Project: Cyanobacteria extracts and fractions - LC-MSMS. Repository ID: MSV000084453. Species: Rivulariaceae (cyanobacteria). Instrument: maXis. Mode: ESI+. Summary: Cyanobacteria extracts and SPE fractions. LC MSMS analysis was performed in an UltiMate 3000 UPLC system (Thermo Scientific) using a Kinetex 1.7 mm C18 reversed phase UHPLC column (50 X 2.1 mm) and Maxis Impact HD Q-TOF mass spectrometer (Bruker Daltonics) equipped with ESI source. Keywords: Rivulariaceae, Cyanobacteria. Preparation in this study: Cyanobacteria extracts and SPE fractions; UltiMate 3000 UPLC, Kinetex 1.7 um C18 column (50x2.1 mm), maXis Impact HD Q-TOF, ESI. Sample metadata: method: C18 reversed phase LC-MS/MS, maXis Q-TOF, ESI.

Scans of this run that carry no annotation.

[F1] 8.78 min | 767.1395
223.0461 10
225.0271 7
355.0662 8
357.0615 9
402.9764 11
417.0323 8
418.9904 10
419.9887 7
420.9920 9
477.0010 10
491.0489 10
707.1736 9
764.5286 10
767.1389 999

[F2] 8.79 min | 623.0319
289.9284 46
331.9415 80
351.9506 83
353.9473 46
393.9648 187
413.9722 95
415.9677 103
455.9847 146
475.9894 165
477.9849 280
540.0047 782
541.0063 97
558.0145 309
623.0314 999

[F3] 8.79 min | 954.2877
223.0456 316
297.0707 184
299.0518 308
355.0613 474
371.0913 306
429.0807 282
445.1199 186
781.2018 175
782.1948 258
783.1912 999
784.1864 354
785.1849 267
950.1991 160
951.2023 436

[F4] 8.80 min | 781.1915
223.0455 30
299.0506 41
300.0508 23
301.0478 26
355.0609 81
356.0620 64
357.0593 80
358.0598 22
359.0199 30
361.0180 23
371.0920 22
373.0903 24
431.0811 24
781.1913 999

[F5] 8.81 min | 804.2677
285.0249 155
299.0487 169
355.0605 271
359.0478 565
360.0472 163
361.0438 125
371.0922 116
467.0977 684
468.0982 278
469.0957 169
541.1191 999
542.1210 432
543.1160 321
544.1161 108

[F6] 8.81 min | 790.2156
149.0187 45
223.0460 152
239.0779 55
299.0493 55
355.0613 159
359.0223 43
400.9795 41
418.9876 80
475.0020 56
489.0529 91
490.0471 52
786.1880 216
787.1877 999
788.1871 409

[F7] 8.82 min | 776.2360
223.0458 279
281.0376 155
284.9967 186
299.0498 394
300.0505 107
341.0078 135
355.0608 999
356.0614 339
357.0589 198
359.0199 335
360.0203 111
371.0927 321
372.0932 128
429.0829 240

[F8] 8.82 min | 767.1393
73.0106 7
149.0211 6
167.0321 7
300.0492 9
357.0577 11
401.9764 10
402.9792 7
418.9913 10
419.9886 7
420.9876 14
491.0521 8
764.5549 7
765.0317 7
767.1383 999

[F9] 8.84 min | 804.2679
223.0459 183
299.0499 469
300.0502 170
355.0607 573
356.0617 227
359.0464 484
371.0919 202
429.0841 209
467.0976 647
468.0990 238
469.0971 195
541.1189 999
542.1197 414
543.1168 327

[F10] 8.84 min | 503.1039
73.0105 88
147.0417 95
149.0198 418
167.0318 360
239.0788 150
281.0380 296
282.0388 132
299.0496 999
300.0473 237
301.0475 129
326.9550 92
344.9665 329
359.0182 102
415.0283 174

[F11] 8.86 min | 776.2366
223.0459 290
281.0377 178
284.9965 199
299.0497 399
300.0501 109
341.0080 152
355.0608 999
356.0613 356
357.0591 198
359.0196 333
360.0201 110
371.0926 320
372.0935 116
429.0829 226

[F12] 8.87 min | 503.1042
147.0404 125
149.0197 366
167.0325 411
239.0780 128
281.0367 357
282.0396 104
283.0250 111
299.0488 999
300.0500 333
301.0498 173
326.9537 101
344.9669 271
359.0219 93
415.0313 112

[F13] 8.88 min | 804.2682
285.0239 187
299.0494 169
355.0603 251
359.0475 609
360.0478 138
361.0450 123
371.0939 101
467.0978 708
468.0974 248
469.0966 206
541.1188 999
542.1197 459
543.1179 336
544.1176 103

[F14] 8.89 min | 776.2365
223.0459 295
281.0378 163
284.9965 223
299.0497 429
300.0500 119
341.0083 143
355.0607 999
356.0618 370
357.0590 201
359.0195 382
360.0198 118
371.0931 300
372.0933 110
429.0830 228

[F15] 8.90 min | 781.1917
223.0460 30
284.9967 26
299.0506 43
300.0506 26
301.0479 26
355.0604 81
356.0612 65
357.0586 81
358.0598 23
359.0199 30
361.0175 30
373.0904 24
431.0823 23
781.1907 999

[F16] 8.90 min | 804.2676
285.0246 206
299.0497 139
355.0601 265
356.0610 108
359.0467 616
360.0474 169
429.0811 110
467.0971 801
468.0982 316
469.0973 227
541.1187 999
542.1200 553
543.1178 297
544.1155 108

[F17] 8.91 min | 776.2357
223.0457 281
281.0373 150
284.9962 202
299.0493 408
300.0497 114
341.0078 126
355.0605 999
356.0614 353
357.0588 187
359.0195 372
360.0205 109
371.0925 294
372.0941 113
429.0829 230

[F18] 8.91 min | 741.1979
149.0199 296
167.0325 274
225.0252 219
239.0780 294
281.0371 369
299.0493 999
300.0503 259
301.0480 140
341.0075 179
344.9664 171
355.0607 205
359.0190 537
360.0204 156
415.0299 252

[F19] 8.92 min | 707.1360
223.0467 407
225.0405 781
284.9934 454
286.9960 434
299.0494 999
300.0449 465
355.0598 827
356.0614 694
357.0554 957
358.0623 675
359.0154 725
361.0187 393
372.0929 487
669.9695 454

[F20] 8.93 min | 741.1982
149.0200 302
167.0324 279
221.0661 135
225.0253 176
239.0781 261
281.0370 352
299.0492 999
300.0502 260
341.0076 188
344.9672 147
355.0604 196
359.0191 468
360.0196 154
415.0304 234

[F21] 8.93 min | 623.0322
289.9290 46
290.9123 45
331.9434 74
351.9512 50
393.9647 148
413.9707 115
415.9647 107
455.9842 105
475.9875 120
477.9843 302
540.0038 816
541.0070 91
558.0138 244
623.0312 999

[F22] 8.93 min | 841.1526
223.0449 25
355.0573 30
467.0932 36
476.9877 24
541.1247 38
707.1691 23
781.1910 999
782.1910 737
783.1885 714
784.1898 308
785.1847 143
786.1965 45
838.0823 24
841.1591 811

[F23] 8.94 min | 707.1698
223.0457 53
225.0254 28
284.9935 29
300.0529 22
301.0464 33
343.0033 20
355.0642 59
356.0640 39
357.0537 56
359.0195 19
360.0222 44
361.0176 25
373.0902 21
707.1711 999

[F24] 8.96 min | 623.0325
289.9307 59
331.9435 87
351.9501 76
353.9463 40
393.9628 180
413.9695 127
415.9657 96
455.9827 152
475.9890 180
477.9837 326
540.0048 820
541.0049 90
558.0160 238
623.0313 999

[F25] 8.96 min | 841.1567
223.0468 16
299.0522 20
355.0624 25
356.0595 13
357.0595 26
417.0323 21
418.9910 20
565.0691 20
781.1914 252
782.1915 176
783.1906 137
784.1927 68
785.1932 26
841.1584 999

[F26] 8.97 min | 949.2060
149.0203 281
167.0326 322
239.0780 577
281.0373 278
299.0487 615
355.0602 999
356.0601 313
359.0197 555
415.0306 327
418.9875 290
429.0818 306
781.1892 575
782.1933 435
783.1897 335

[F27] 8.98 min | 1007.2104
355.0645 23
359.0218 31
359.0439 31
360.0208 25
415.0294 25
416.0314 21
675.1083 29
676.1071 26
749.1330 23
781.1910 160
782.1955 121
783.1938 84
784.1931 42
1007.2094 999

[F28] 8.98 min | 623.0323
289.9296 58
331.9445 61
351.9521 72
393.9632 162
395.9573 47
413.9707 96
415.9647 99
455.9814 141
475.9887 180
477.9861 290
540.0043 805
541.0054 85
558.0145 235
623.0316 999

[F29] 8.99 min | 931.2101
223.0453 13
299.0469 14
355.0603 53
356.0606 48
357.0625 37
359.0204 19
371.0913 17
372.0948 17
429.0847 15
430.0793 13
431.0789 15
707.1697 15
929.2025 13
931.2113 999

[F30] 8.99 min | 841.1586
80.9131 55
356.0613 50
359.0280 41
541.1129 40
673.4193 42
675.3754 65
675.4244 87
707.1724 49
781.1901 999
782.1926 892
783.1899 622
784.1912 234
785.2003 78
841.1589 910

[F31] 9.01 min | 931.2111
223.0462 16
284.9958 10
299.0487 19
300.0510 10
355.0619 54
356.0614 38
357.0609 33
359.0196 11
361.0212 10
371.0925 10
429.0825 19
430.0833 11
431.0807 15
931.2110 999

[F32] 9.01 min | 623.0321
289.9303 60
331.9421 90
351.9499 57
393.9650 151
413.9691 114
415.9648 107
455.9808 160
457.9793 44
475.9921 201
477.9855 280
540.0030 742
541.0099 107
558.0138 248
623.0314 999

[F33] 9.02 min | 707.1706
223.0446 72
225.0257 43
284.9973 29
299.0511 53
300.0518 28
301.0484 40
355.0599 64
356.0599 74
357.0599 61
358.0594 31
359.0154 37
361.0194 53
371.0917 29
707.1714 999

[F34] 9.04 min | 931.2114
223.0455 15
299.0515 17
301.0471 14
355.0608 57
356.0609 23
357.0608 32
359.0204 15
429.0825 16
430.0868 17
707.1754 18
709.1757 13
795.2036 26
796.2082 26
931.2090 999

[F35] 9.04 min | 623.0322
289.9305 65
331.9436 83
351.9513 71
353.9438 50
393.9619 261
413.9705 109
415.9676 96
455.9829 160
475.9899 193
477.9835 327
540.0035 898
541.0051 106
558.0148 282
623.0320 999

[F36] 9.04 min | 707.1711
223.0458 52
225.0381 36
284.9935 26
299.0521 45
300.0478 25
301.0484 39
355.0629 73
356.0624 58
357.0568 89
361.0158 24
373.0851 30
431.0807 48
551.3297 39
707.1704 999

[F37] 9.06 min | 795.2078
223.0457 26
237.0638 22
299.0470 29
300.0503 22
355.0609 43
356.0623 42
357.0573 67
359.0198 25
361.0168 28
369.0792 45
370.0778 39
371.0844 30
372.0890 27
795.2068 999

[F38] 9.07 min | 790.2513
223.0461 291
284.9963 245
299.0503 374
313.0649 310
355.0608 999
356.0597 269
359.0200 326
360.0182 138
369.0763 677
370.0778 163
371.0903 342
373.0358 178
385.1096 185
443.0998 198

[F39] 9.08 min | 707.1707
223.0467 56
284.9940 46
286.9989 31
300.0499 32
355.0607 64
356.0597 70
357.0601 80
359.0199 42
361.0158 52
373.0922 42
495.2579 32
625.5242 40
641.4128 34
707.1717 999

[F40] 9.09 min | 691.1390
223.0455 31
224.0464 18
225.0287 25
284.9963 10
299.0500 30
300.0514 21
301.0459 18
355.0605 29
356.0606 25
357.0583 40
358.0604 11
373.0912 11
431.0807 10
691.1385 999

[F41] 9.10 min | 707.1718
223.0481 25
225.0384 22
299.0512 40
301.0497 43
343.0023 24
355.0574 46
356.0688 43
357.0589 44
359.0213 23
361.0190 50
625.5272 60
641.4195 45
705.4913 36
707.1713 999

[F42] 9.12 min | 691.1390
223.0457 36
224.0468 14
225.0300 15
283.0359 13
284.9950 9
299.0497 33
300.0502 16
301.0476 24
355.0600 31
356.0609 18
357.0589 37
358.0574 11
431.0792 11
691.1387 999

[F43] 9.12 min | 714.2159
223.0452 217
225.0251 128
237.0620 633
238.0635 131
284.9963 217
299.0492 402
341.0059 138
355.0602 999
356.0614 272
357.0571 140
359.0191 415
360.0197 149
371.0928 270
429.0815 346

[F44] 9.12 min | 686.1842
223.0458 739
224.0460 166
225.0256 362
281.0372 295
284.9958 193
297.0700 163
299.0495 838
300.0498 197
355.0606 999
356.0605 318
357.0585 175
359.0191 169
371.0923 179
429.0814 196

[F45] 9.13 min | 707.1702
225.0457 25
284.9980 44
299.0511 42
301.0515 47
355.0607 83
356.0564 38
357.0596 59
358.0560 26
359.0242 27
372.0898 28
431.0845 31
551.3174 28
705.4497 29
707.1710 999

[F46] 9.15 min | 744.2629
149.0214 320
163.0373 289
167.0322 252
225.0242 334
237.0625 718
238.0650 305
239.0753 312
299.0478 999
300.0471 388
341.0096 293
355.0609 564
359.0191 535
429.0811 293
541.1208 261

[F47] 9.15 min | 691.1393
223.0485 53
224.0493 23
225.0423 24
299.0500 41
300.0484 34
301.0478 36
355.0627 37
356.0622 51
357.0594 49
359.0145 29
361.0167 31
362.0237 22
431.0831 49
691.1389 999

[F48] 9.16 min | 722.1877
237.0627 173
238.0633 98
239.0616 108
301.0466 70
355.0596 102
356.0600 124
357.0586 195
358.0593 131
359.0200 65
360.0196 58
361.0178 95
431.0811 68
432.0806 61
722.1871 999

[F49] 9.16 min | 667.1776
149.0199 197
167.0323 194
221.0658 140
225.0248 258
239.0779 267
284.9958 204
299.0493 188
341.0079 421
355.0601 348
359.0190 999
360.0197 337
361.0176 184
429.0820 306
430.0813 129

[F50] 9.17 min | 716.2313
223.0456 194
237.0625 856
238.0634 175
281.0375 141
284.9963 259
299.0495 368
341.0078 211
355.0607 999
356.0612 349
357.0584 189
359.0192 495
360.0201 168
371.0923 245
429.0824 308

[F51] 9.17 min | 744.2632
149.0197 245
181.0489 227
225.0234 300
237.0620 999
238.0622 347
239.0710 308
299.0469 653
300.0473 213
355.0594 499
356.0597 253
359.0192 437
429.0822 217
467.0993 218
541.1189 236

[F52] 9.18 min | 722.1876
237.0624 155
238.0632 99
239.0613 111
299.0494 63
301.0476 69
355.0604 96
356.0616 119
357.0582 182
358.0589 124
360.0195 72
361.0175 105
362.0184 67
431.0816 60
722.1876 999

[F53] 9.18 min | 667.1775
149.0198 201
167.0324 189
221.0661 143
225.0253 287
239.0781 252
284.9959 200
299.0497 180
341.0080 373
342.0084 139
355.0602 290
359.0192 999
360.0201 346
361.0172 199
429.0827 256

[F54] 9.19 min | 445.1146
73.0100 289
147.0421 501
149.0198 552
150.0200 196
167.0316 588
225.0253 680
324.9770 199
341.0085 472
342.0063 218
342.9949 226
359.0187 999
360.0220 421
361.0174 358
443.3326 277

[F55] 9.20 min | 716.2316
223.0459 246
225.0261 177
237.0625 949
238.0638 190
284.9962 317
299.0500 460
341.0078 199
355.0611 999
356.0616 372
357.0582 193
359.0197 565
360.0204 175
371.0923 213
429.0820 305

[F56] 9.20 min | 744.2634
147.0413 179
149.0195 361
167.0335 313
225.0235 194
237.0641 382
238.0623 162
239.0780 309
281.0397 241
284.9968 168
299.0464 999
300.0498 169
355.0611 345
359.0206 536
467.1003 169

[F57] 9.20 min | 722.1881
237.0631 163
238.0638 107
239.0607 99
300.0484 63
355.0602 80
356.0622 128
357.0605 143
358.0583 110
360.0208 56
361.0159 97
362.0187 60
431.0809 58
432.0815 56
722.1871 999

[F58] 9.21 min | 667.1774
147.0394 165
149.0200 177
167.0336 230
225.0269 282
239.0790 274
284.9963 287
299.0497 199
341.0091 386
342.0098 130
355.0601 358
359.0190 999
360.0210 320
361.0196 242
429.0823 217

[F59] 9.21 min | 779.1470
223.0465 271
281.0389 196
284.9944 225
299.0490 493
300.0501 177
355.0616 999
356.0612 431
357.0600 290
359.0203 413
371.0912 303
372.0930 171
721.1856 460
722.1861 299
723.1814 250

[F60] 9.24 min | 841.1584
149.0196 9
356.0624 14
357.0579 19
401.9776 9
489.0542 10
565.0762 10
707.1799 9
721.1875 11
722.1871 15
723.1854 11
781.1915 33
782.1888 21
783.1945 26
841.1589 999
